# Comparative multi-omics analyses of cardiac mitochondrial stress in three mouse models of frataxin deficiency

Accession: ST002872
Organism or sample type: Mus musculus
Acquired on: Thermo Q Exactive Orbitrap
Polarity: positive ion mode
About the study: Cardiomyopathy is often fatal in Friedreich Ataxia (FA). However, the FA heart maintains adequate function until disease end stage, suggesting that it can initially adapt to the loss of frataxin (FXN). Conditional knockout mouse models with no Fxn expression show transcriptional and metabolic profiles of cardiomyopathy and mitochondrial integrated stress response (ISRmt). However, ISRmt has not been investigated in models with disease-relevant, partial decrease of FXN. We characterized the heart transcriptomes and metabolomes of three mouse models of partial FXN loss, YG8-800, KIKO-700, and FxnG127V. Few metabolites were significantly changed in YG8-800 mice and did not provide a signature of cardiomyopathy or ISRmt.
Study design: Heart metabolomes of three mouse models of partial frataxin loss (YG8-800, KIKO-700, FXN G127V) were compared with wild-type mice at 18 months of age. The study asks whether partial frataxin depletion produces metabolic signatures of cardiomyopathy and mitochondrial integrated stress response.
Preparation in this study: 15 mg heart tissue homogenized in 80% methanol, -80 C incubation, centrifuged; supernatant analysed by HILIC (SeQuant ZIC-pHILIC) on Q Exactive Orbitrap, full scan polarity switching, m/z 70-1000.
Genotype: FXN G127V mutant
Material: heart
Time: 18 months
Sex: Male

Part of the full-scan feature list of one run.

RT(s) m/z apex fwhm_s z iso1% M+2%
10 181.015 1.2e5 80 - - -
18 74.071 7.0e4 29 - - -
20 120.966 2.2e4 20 - - -
24 122.547 2.6e4 13 - - -
44 114.062 5.3e4 85 - - -
47 198.055 2.2e4 58 - - -
48 129.139 2.6e4 24 - - -
48 213.124 2.4e4 62 - - -
67 146.118 1.8e5 76 - - -
88 114.069 1.3e5 5 - - -
95 104.992 2.5e5 47 - - -
95 268.999 2.0e5 43 - - -
95 186.996 2.0e5 25 - - -
95 146.019 9.8e4 47 - - -
95 128.954 6.7e4 44 - - -
95 393.298 6.6e4 45 1 23 -
95 351.002 5.4e4 15 - - -
95 433.005 5.0e4 5 - - -
95 284.973 4.4e4 31 - - -
95 515.008 2.5e4 27 - - -
95 120.966 2.4e4 73 - - -
99 122.547 2.6e4 27 - - -
100 152.022 5.2e4 74 - - -
104 80.948 4.6e4 82 - - -
104 139.018 2.3e4 94 - - -
107 708.513 6.0e4 8 - - -
107 721.507 3.5e4 7 - - -
108 462.353 1.3e5 9 2 37 -
108 680.481 8.7e4 12 1 57 -
108 663.454 6.8e4 9 1 62 -
108 884.544 3.6e4 7 - - -
108 182.032 2.4e4 86 - - -
109 848.631 2.4e5 9 1 46 16
109 906.673 1.3e5 9 1 54 18
109 491.374 7.7e4 8 2 53 -
109 702.214 5.7e4 8 1 69 58
109 964.715 4.3e4 9 1 49 -
109 776.232 2.9e4 6 - - -
109 777.232 2.6e4 5 - - -
109 520.396 2.4e4 6 - - -
